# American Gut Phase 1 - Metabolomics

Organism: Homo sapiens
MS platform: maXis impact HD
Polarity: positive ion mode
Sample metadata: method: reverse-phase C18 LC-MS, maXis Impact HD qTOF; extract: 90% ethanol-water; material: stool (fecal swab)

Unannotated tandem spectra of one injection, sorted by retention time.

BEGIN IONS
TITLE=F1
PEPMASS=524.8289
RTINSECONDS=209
87.040 62
89.059 999
102.069 82
111.075 88
133.085 763
134.092 150
138.935 84
144.077 217
146.977 62
166.091 379
177.111 792
187.071 62
188.105 431
199.126 117
209.107 129
210.115 191
216.115 82
221.137 242
223.092 70
243.155 105
254.139 158
265.164 172
283.159 80
323.169 66
353.024 74
398.267 96
405.158 78
435.213 103
436.221 74
469.662 64
472.296 68
472.795 80
480.802 64
513.290 76
516.322 82
523.277 829
END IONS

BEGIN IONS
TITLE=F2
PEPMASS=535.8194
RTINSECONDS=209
89.058 354
107.073 345
124.079 191
131.070 250
133.087 840
146.098 168
147.066 540
166.086 159
171.016 173
174.084 173
175.101 164
177.113 608
188.100 454
199.127 164
210.113 445
232.128 313
233.125 304
254.149 213
276.152 631
298.171 318
339.101 150
350.209 236
438.232 145
474.293 218
506.301 145
517.318 164
527.307 999
527.811 527
528.314 218
528.810 150
533.843 168
535.822 504
END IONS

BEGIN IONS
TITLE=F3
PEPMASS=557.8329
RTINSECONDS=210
89.058 385
133.085 774
140.087 111
155.106 108
166.088 314
177.112 599
178.117 248
188.098 151
210.116 300
221.142 322
232.132 111
237.060 103
254.139 542
256.050 106
276.155 214
277.154 117
398.008 106
466.429 111
505.285 106
513.491 123
538.320 151
538.836 100
546.846 397
546.910 111
547.343 265
549.320 999
549.822 322
550.324 217
555.853 163
556.272 100
557.825 794
END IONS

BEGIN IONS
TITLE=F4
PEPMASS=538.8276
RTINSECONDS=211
80.055 217
89.058 898
109.058 78
124.079 464
131.068 139
133.085 835
146.098 199
151.097 101
155.097 399
164.110 119
177.111 999
178.119 103
190.117 106
199.123 182
208.132 93
217.101 129
221.112 91
221.138 449
222.147 169
239.150 129
242.725 101
265.161 126
276.150 93
298.182 103
353.221 108
358.188 114
369.725 101
377.143 111
389.144 116
414.188 86
507.093 111
515.290 121
531.831 136
534.785 81
535.813 103
537.248 93
END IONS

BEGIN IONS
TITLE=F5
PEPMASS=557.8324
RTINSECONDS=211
89.061 687
133.086 999
144.077 258
166.090 250
177.109 260
188.104 469
210.119 265
221.140 209
232.126 227
241.140 111
246.117 116
254.142 373
265.165 147
276.156 152
296.190 129
321.121 108
342.690 136
365.392 149
437.186 106
527.819 106
546.838 358
547.346 190
548.356 111
549.260 185
549.320 973
549.824 538
555.358 240
556.304 193
557.835 904
END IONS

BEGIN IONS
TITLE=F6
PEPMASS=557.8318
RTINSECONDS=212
80.056 119
87.046 308
89.059 684
102.072 196
109.876 152
133.084 779
134.089 224
144.079 390
166.089 220
175.097 224
177.111 999
186.089 108
188.102 318
199.122 108
210.120 295
221.139 396
232.128 213
233.140 125
245.142 115
301.129 122
309.187 146
327.206 142
351.719 119
383.747 200
496.103 125
506.291 122
538.330 115
547.359 217
549.329 325
549.741 115
549.832 152
550.302 159
555.336 173
555.869 125
556.302 125
557.835 593
END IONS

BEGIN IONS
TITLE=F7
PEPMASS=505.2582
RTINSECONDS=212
117.998 75
123.048 67
131.055 105
146.026 84
147.117 84
148.067 64
150.088 87
177.114 84
180.931 70
204.025 78
211.078 73
212.139 70
217.101 93
236.874 64
247.125 81
255.117 61
257.079 75
259.057 61
262.114 67
263.134 73
273.120 67
289.008 78
293.209 107
317.138 64
324.228 64
360.270 134
362.209 75
388.236 67
467.347 75
475.096 84
485.736 75
486.121 87
503.115 105
503.312 67
503.564 93
505.261 999
END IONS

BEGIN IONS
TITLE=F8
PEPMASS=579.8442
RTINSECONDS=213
87.044 110
89.057 635
91.074 116
102.069 122
124.084 110
133.085 692
144.071 182
166.088 236
175.096 122
177.113 125
210.116 197
221.133 307
237.081 140
238.163 110
243.150 101
254.143 346
276.160 167
277.154 101
298.172 283
544.585 104
558.304 113
560.845 161
568.865 334
569.357 268
571.336 546
571.838 641
572.342 116
577.577 155
577.855 149
578.239 128
578.306 122
579.847 999
END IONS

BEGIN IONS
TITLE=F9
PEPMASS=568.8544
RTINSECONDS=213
87.046 96
89.060 893
90.062 141
102.068 75
113.078 87
133.087 999
135.158 94
137.059 78
144.078 256
146.094 85
166.092 341
177.112 574
179.106 82
188.100 270
199.131 103
208.147 169
210.105 80
221.138 484
232.129 188
243.154 127
268.116 82
292.138 75
295.689 80
299.169 92
313.036 85
371.235 103
384.250 96
415.097 103
481.260 75
482.078 80
508.393 78
527.291 75
554.026 80
567.296 639
568.854 214
END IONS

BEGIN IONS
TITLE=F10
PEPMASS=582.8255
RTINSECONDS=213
89.061 510
133.079 101
144.075 126
163.028 75
166.043 89
166.093 180
175.052 80
177.113 211
185.088 77
188.106 122
210.114 208
241.129 82
298.168 84
320.654 82
343.146 77
393.980 75
437.236 77
461.765 84
479.210 98
526.164 77
549.313 73
561.329 80
565.847 77
570.858 91
571.329 265
571.838 166
572.330 159
577.563 82
579.316 91
579.846 522
580.345 246
580.455 112
580.848 103
581.316 96
582.824 999
END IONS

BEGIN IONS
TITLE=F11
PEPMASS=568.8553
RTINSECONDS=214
83.048 90
87.049 96
89.059 920
124.080 113
133.087 999
134.095 146
144.076 189
146.092 101
163.099 93
166.091 386
175.103 152
177.111 560
188.103 144
199.131 175
221.142 194
230.156 98
232.133 250
233.076 93
254.134 96
265.167 144
287.180 214
298.169 115
309.192 152
312.194 124
317.706 90
349.191 93
379.966 101
413.231 118
450.332 113
498.075 107
505.862 110
560.163 110
560.851 155
566.320 98
567.297 287
568.852 146
END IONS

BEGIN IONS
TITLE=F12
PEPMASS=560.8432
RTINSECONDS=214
87.100 83
89.059 999
102.061 89
108.076 98
111.076 95
113.054 109
117.092 83
133.085 778
139.113 68
155.093 115
168.110 112
175.111 109
177.113 529
197.056 98
199.132 112
212.130 92
221.138 118
232.093 77
243.152 89
251.121 86
257.100 71
260.140 133
261.132 89
262.905 95
265.173 77
265.216 68
291.130 77
328.202 68
340.079 80
473.130 148
492.016 77
498.018 80
501.066 77
503.037 71
558.275 77
558.318 71
END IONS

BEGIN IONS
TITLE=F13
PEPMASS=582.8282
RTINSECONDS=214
87.042 72
89.059 715
102.066 139
124.082 130
133.085 999
134.093 85
155.098 120
164.108 75
166.090 124
175.101 122
177.113 379
193.051 85
199.105 64
199.127 228
221.136 153
237.099 66
243.159 170
276.159 99
311.072 66
383.001 64
384.236 68
466.701 72
521.074 68
527.308 106
557.997 70
565.575 70
571.839 93
574.638 66
576.855 135
578.124 89
579.841 429
579.974 66
580.343 151
580.834 139
581.315 166
582.826 818
END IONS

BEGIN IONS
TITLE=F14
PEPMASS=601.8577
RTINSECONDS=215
89.061 398
91.073 129
133.087 916
134.059 119
144.075 193
155.103 122
166.091 122
175.098 241
177.111 132
210.117 267
221.142 112
232.130 212
254.147 222
276.160 170
298.177 385
339.714 109
362.220 112
408.237 125
416.985 106
481.399 119
483.471 103
580.625 109
590.814 109
591.365 183
593.343 607
593.847 209
594.341 154
594.850 180
596.445 109
599.385 170
599.881 141
601.856 999
END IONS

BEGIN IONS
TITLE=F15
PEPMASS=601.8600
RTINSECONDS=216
75.884 132
87.043 332
89.061 763
133.085 535
144.078 178
177.113 524
188.110 171
195.092 150
199.126 128
210.117 253
216.125 235
221.139 335
232.134 146
240.103 143
243.147 139
243.211 153
254.146 300
265.163 125
276.153 196
297.156 143
353.233 157
360.184 121
433.839 178
445.888 118
447.744 139
507.280 168
591.367 200
593.344 624
593.846 271
599.880 264
601.862 999
END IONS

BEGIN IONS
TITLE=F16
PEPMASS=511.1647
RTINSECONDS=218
95.084 26
104.078 19
115.054 22
123.076 18
134.080 33
136.976 23
175.046 108
187.133 33
193.055 43
201.112 23
211.035 21
211.067 32
217.084 20
249.090 26
251.805 29
275.058 73
276.073 36
284.071 29
293.069 999
294.075 79
311.037 32
311.084 411
312.085 80
313.085 23
355.141 20
393.115 20
394.067 32
430.896 22
457.070 20
459.242 26
460.248 22
485.111 35
495.311 26
502.311 26
508.752 20
511.164 479
END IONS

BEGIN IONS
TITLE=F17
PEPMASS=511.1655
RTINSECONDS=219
87.042 137
133.084 151
143.084 88
165.057 88
175.092 99
187.129 85
193.056 198
194.057 121
201.017 69
236.025 66
240.112 69
260.096 66
267.088 71
272.175 71
273.175 71
275.056 187
276.164 77
281.142 77
291.042 69
293.017 115
293.068 999
294.069 143
299.136 77
310.999 71
311.075 365
311.134 82
312.839 115
313.087 66
347.191 93
363.150 88
390.166 88
435.206 102
483.236 71
495.122 69
509.241 71
511.165 606
END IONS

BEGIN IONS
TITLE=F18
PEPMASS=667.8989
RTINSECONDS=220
87.043 182
89.058 364
133.089 279
144.078 128
155.099 105
177.108 178
193.053 186
207.108 128
210.118 240
217.102 112
233.129 108
237.073 225
243.155 108
252.176 112
254.140 105
265.164 128
287.122 159
298.174 112
309.187 159
310.056 108
380.185 124
463.266 124
490.493 128
519.129 105
621.972 116
625.315 108
648.345 120
648.407 105
656.925 132
659.368 163
659.406 213
659.904 132
660.392 213
665.418 604
665.931 159
667.901 999
END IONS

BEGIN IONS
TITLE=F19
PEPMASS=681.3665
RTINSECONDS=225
80.946 83
87.042 71
103.078 63
157.086 63
183.119 91
201.045 71
223.073 65
226.113 63
228.990 88
247.150 63
253.092 74
275.157 94
291.175 91
307.163 85
308.902 80
311.082 68
314.849 71
315.103 85
353.220 71
391.189 71
403.169 102
404.736 102
405.213 77
407.939 80
412.204 68
444.244 137
518.659 83
521.191 68
544.296 80
566.155 105
630.361 77
641.158 88
656.765 88
675.362 97
677.881 77
681.365 999
END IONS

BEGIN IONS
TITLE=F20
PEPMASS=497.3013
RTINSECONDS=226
79.056 54
80.057 47
83.084 43
87.047 88
89.061 345
111.073 55
112.865 65
124.080 135
133.085 549
144.081 138
155.100 69
166.089 137
177.112 177
188.103 99
190.127 68
199.125 54
212.915 46
213.793 50
215.127 999
216.141 73
221.140 104
232.124 47
245.805 76
259.154 108
265.165 74
296.336 47
303.177 46
323.849 49
334.344 58
336.061 45
348.210 54
371.228 54
435.269 49
474.961 45
479.284 92
481.266 45
END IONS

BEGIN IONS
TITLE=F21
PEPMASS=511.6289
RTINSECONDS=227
80.054 63
89.058 178
124.084 55
125.095 109
133.086 76
144.079 178
155.100 69
159.077 55
166.094 60
208.126 53
215.128 999
216.133 115
227.083 70
232.128 104
257.811 92
259.155 150
265.144 77
318.219 62
323.847 69
324.175 62
344.417 63
373.181 74
401.008 60
432.000 58
465.005 63
473.966 56
479.283 280
480.285 76
481.464 55
491.037 53
497.303 192
499.134 62
END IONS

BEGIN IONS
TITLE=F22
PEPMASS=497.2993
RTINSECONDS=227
80.054 46
89.060 179
97.106 33
124.078 44
125.100 45
133.086 217
134.092 44
164.107 45
168.109 97
172.953 47
175.094 50
177.112 246
188.098 36
189.102 59
197.116 95
199.131 63
210.125 54
215.128 999
216.131 221
217.131 46
221.137 66
223.781 40
259.153 67
284.864 41
300.191 44
315.044 37
347.203 80
347.837 41
348.207 95
415.034 36
431.267 50
437.210 36
455.081 40
479.285 241
480.298 149
487.138 58
END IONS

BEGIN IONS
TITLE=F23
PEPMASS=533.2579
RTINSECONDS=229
87.042 44
89.059 37
117.090 44
133.085 214
134.089 60
144.078 71
146.094 41
166.093 110
177.113 207
188.105 68
195.124 33
210.117 78
221.146 61
232.132 110
238.116 36
245.139 42
253.086 37
254.144 84
261.016 34
284.113 38
292.839 35
319.137 46
353.217 58
367.000 39
372.663 33
411.128 35
440.027 53
461.198 48
473.364 42
475.253 45
493.156 35
493.472 36
515.304 38
529.298 38
531.289 59
533.257 999
END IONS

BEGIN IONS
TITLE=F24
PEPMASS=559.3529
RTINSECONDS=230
89.059 62
115.061 33
125.095 51
133.088 46
169.126 24
177.113 43
197.119 75
215.129 999
216.129 185
241.147 72
259.156 168
261.141 28
286.125 21
298.176 24
303.177 89
304.178 20
339.172 24
347.204 67
348.215 28
391.233 25
435.275 24
508.823 27
523.227 20
523.308 135
524.316 82
525.307 28
533.277 25
540.952 22
541.247 27
541.320 254
542.328 71
543.313 25
543.345 26
547.953 24
557.651 51
559.350 111
END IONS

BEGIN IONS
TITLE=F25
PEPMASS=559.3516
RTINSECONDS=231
89.058 194
117.070 35
144.078 82
164.099 35
166.087 37
177.113 37
189.102 34
215.129 999
216.127 117
217.094 33
228.053 42
241.148 34
254.133 44
259.155 75
279.812 37
302.231 42
303.176 50
303.226 40
310.114 34
347.169 36
347.211 79
402.115 44
436.258 49
475.976 41
514.956 34
516.215 36
523.305 187
524.326 36
535.700 37
541.311 282
542.329 120
542.671 54
556.726 34
557.324 58
557.657 77
559.348 211
END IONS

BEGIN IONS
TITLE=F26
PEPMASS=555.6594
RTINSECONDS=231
89.058 187
119.039 68
124.082 180
131.074 63
133.086 156
137.062 65
140.063 63
144.075 70
146.096 79
173.957 59
177.116 205
184.081 59
188.103 168
210.112 124
215.127 999
220.046 72
221.137 70
232.133 61
243.148 58
244.130 63
254.150 82
259.155 250
265.158 58
265.814 65
297.064 61
303.179 98
331.200 77
341.896 58
347.207 98
348.352 61
382.168 61
391.228 61
437.236 61
523.312 196
541.331 136
550.314 94
END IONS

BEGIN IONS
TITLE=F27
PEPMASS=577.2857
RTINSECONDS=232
89.044 64
101.059 41
133.083 48
136.011 64
166.088 44
168.056 50
177.106 59
185.114 50
188.098 60
214.967 55
217.923 50
225.016 44
255.039 60
271.174 98
299.157 66
305.193 50
311.175 51
319.150 44
330.155 80
330.190 48
338.879 46
355.095 43
355.148 60
377.215 53
395.069 76
415.155 50
429.217 43
481.199 53
498.662 64
519.277 211
548.306 53
556.954 43
557.976 48
561.289 62
575.066 50
577.286 999
END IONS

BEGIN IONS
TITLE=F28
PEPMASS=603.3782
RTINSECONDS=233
81.039 20
89.061 28
97.064 20
125.096 26
133.083 46
153.092 22
166.093 37
171.108 20
177.112 32
197.116 20
215.128 999
216.133 162
221.135 22
241.145 54
259.154 211
285.135 20
303.179 121
329.193 25
347.209 90
374.150 24
383.233 24
390.091 22
408.330 22
419.226 24
436.284 20
496.520 28
523.323 23
539.028 23
556.976 23
567.340 123
568.336 61
568.908 20
571.350 35
585.347 194
586.348 48
603.384 243
END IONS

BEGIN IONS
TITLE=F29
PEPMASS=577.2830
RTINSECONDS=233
89.060 207
90.060 89
117.095 63
133.085 129
139.047 71
166.093 121
175.095 121
177.113 124
203.069 76
221.140 137
222.158 106
229.157 63
232.131 63
251.815 71
260.124 106
267.133 89
299.040 71
304.982 78
305.154 68
324.850 66
331.222 111
339.193 71
345.931 86
358.855 121
363.813 66
422.025 71
446.212 66
493.089 66
506.158 111
516.984 91
520.269 149
523.018 81
542.532 94
569.566 78
574.338 91
577.286 999
END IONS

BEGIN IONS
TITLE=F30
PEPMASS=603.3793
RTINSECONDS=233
89.060 97
115.075 30
117.091 33
136.972 32
144.074 28
187.021 28
197.118 42
199.133 32
215.128 999
216.132 61
221.135 55
221.785 46
232.945 30
259.156 120
272.209 37
284.111 34
294.830 33
303.181 192
304.178 33
347.199 31
382.858 29
418.206 41
441.186 31
538.003 37
551.988 33
559.428 30
567.343 150
568.352 75
585.237 32
585.349 181
586.363 74
596.515 31
599.976 30
600.085 36
601.333 77
603.380 142
END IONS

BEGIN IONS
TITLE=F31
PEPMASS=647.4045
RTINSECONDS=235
89.059 109
133.087 73
143.110 25
177.110 57
179.827 33
189.113 48
200.858 37
203.132 27
215.052 29
215.129 999
216.130 69
221.153 26
241.147 55
246.899 36
259.156 119
287.682 24
303.180 200
345.191 31
347.209 59
388.052 23
390.667 23
391.227 27
435.259 35
441.515 28
463.261 38
523.305 119
541.302 23
565.137 35
605.061 25
611.376 83
612.362 34
629.384 197
630.378 63
631.395 35
643.999 30
647.404 386
END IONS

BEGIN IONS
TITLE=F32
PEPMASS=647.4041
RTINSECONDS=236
84.057 51
89.060 92
100.951 57
133.089 196
145.093 43
156.077 57
180.105 63
213.154 43
215.128 999
216.135 141
241.142 111
246.103 44
259.153 152
260.150 65
317.150 44
347.206 115
391.249 58
453.212 43
482.054 44
521.911 60
565.780 51
569.978 52
574.288 54
579.141 49
611.287 52
611.370 66
612.377 90
616.349 44
627.359 51
629.257 43
629.347 98
630.377 65
637.797 63
639.103 49
645.226 70
647.397 364
END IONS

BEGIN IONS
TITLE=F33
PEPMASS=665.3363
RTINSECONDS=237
119.035 102
130.097 95
131.071 78
157.085 125
164.070 122
190.047 119
210.117 81
214.051 75
215.129 78
224.060 108
227.187 95
265.171 91
300.101 78
307.155 88
323.759 112
352.145 85
356.176 88
378.012 149
389.043 71
391.143 78
406.138 98
412.064 112
448.179 81
461.090 75
484.981 88
486.963 105
523.024 98
538.281 108
564.719 125
569.352 78
573.357 98
595.039 78
625.012 85
662.374 135
663.209 122
665.338 999
END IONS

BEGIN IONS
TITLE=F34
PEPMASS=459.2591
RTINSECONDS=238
80.947 62
109.066 72
120.082 67
133.089 140
161.134 78
169.028 70
174.088 47
180.083 54
203.143 65
219.058 47
226.121 52
231.046 75
303.123 57
311.743 52
313.190 54
324.998 72
325.082 60
333.086 88
339.723 106
353.104 72
361.202 72
365.140 60
381.166 70
392.993 57
413.183 54
420.953 62
432.001 65
436.088 52
440.121 75
440.303 62
441.257 52
448.127 88
451.246 65
455.983 78
457.211 62
459.258 999
END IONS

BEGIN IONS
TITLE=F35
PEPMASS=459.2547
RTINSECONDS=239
125.065 64
136.987 67
138.095 89
151.076 113
163.112 95
169.099 77
170.015 107
204.064 95
252.079 64
253.201 67
254.137 74
255.209 70
256.057 92
261.059 77
269.094 80
305.071 107
313.082 83
362.106 61
374.162 80
379.187 123
394.166 83
399.400 80
408.072 74
410.073 70
416.483 92
416.742 89
418.126 123
438.231 64
443.214 64
444.244 61
445.953 80
447.220 86
457.282 77
457.559 89
457.744 98
459.250 999
END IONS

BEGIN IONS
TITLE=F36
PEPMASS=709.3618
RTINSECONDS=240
119.089 79
149.093 118
155.093 112
180.107 89
190.027 89
194.067 102
206.833 79
278.110 89
301.172 112
383.152 85
417.091 89
481.483 76
486.229 76
532.089 89
536.222 135
538.137 99
564.195 92
573.848 108
597.242 85
603.104 105
603.679 99
635.964 148
651.363 164
655.568 79
665.046 112
665.916 76
666.976 85
669.304 92
675.903 76
686.951 85
689.026 76
694.078 112
697.814 89
707.344 85
707.402 135
709.365 999
END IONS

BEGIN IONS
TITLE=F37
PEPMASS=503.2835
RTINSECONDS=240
89.059 391
97.065 89
102.065 107
124.085 113
133.090 146
146.094 89
155.102 95
164.076 98
164.152 81
177.103 98
188.105 137
193.028 78
199.135 137
210.130 83
217.929 95
223.014 75
245.155 72
248.089 92
284.926 83
331.172 89
337.131 72
410.110 107
410.310 75
424.230 113
425.090 78
430.951 75
431.969 128
436.231 86
457.142 81
473.773 83
481.270 81
495.256 78
500.224 81
501.203 134
501.298 78
503.290 999
END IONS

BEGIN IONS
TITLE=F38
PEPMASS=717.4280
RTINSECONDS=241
86.095 108
89.057 91
133.085 142
159.116 105
167.108 78
177.110 88
183.075 111
197.119 84
213.152 169
215.129 999
216.132 155
218.108 81
256.144 98
283.189 95
295.864 165
299.165 91
303.180 138
311.009 84
322.986 95
347.207 145
347.875 95
350.223 115
373.096 84
436.258 145
490.967 84
497.818 98
506.117 122
511.254 81
522.244 81
597.033 135
608.191 95
617.594 101
637.972 111
655.401 101
657.704 84
699.413 128
END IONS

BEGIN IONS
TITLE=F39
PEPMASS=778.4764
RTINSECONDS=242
89.060 205
99.046 113
133.970 113
185.012 117
197.118 163
215.126 673
216.128 289
226.951 125
252.166 188
276.146 134
286.931 105
305.190 121
321.114 113
334.013 121
347.206 155
391.200 105
405.231 146
415.190 105
419.266 142
422.089 105
453.954 109
482.586 146
516.806 159
534.261 113
539.737 109
584.840 163
594.805 121
606.593 105
607.753 121
619.009 155
626.199 125
645.003 150
722.981 105
760.116 113
761.456 201
778.484 999
END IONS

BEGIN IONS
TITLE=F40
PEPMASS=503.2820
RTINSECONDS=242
83.050 38
89.059 135
99.985 45
124.898 57
126.090 42
133.095 52
134.090 50
135.078 36
146.096 52
170.923 45
174.136 45
177.119 38
199.128 57
199.149 43
224.941 52
226.915 38
247.089 61
271.135 63
271.953 52
292.023 43
298.093 47
331.167 85
345.243 52
355.241 36
377.146 78
389.164 61
443.995 63
455.126 36
455.304 36
459.130 38
461.082 36
467.226 42
485.274 36
488.331 38
491.263 61
503.286 999
END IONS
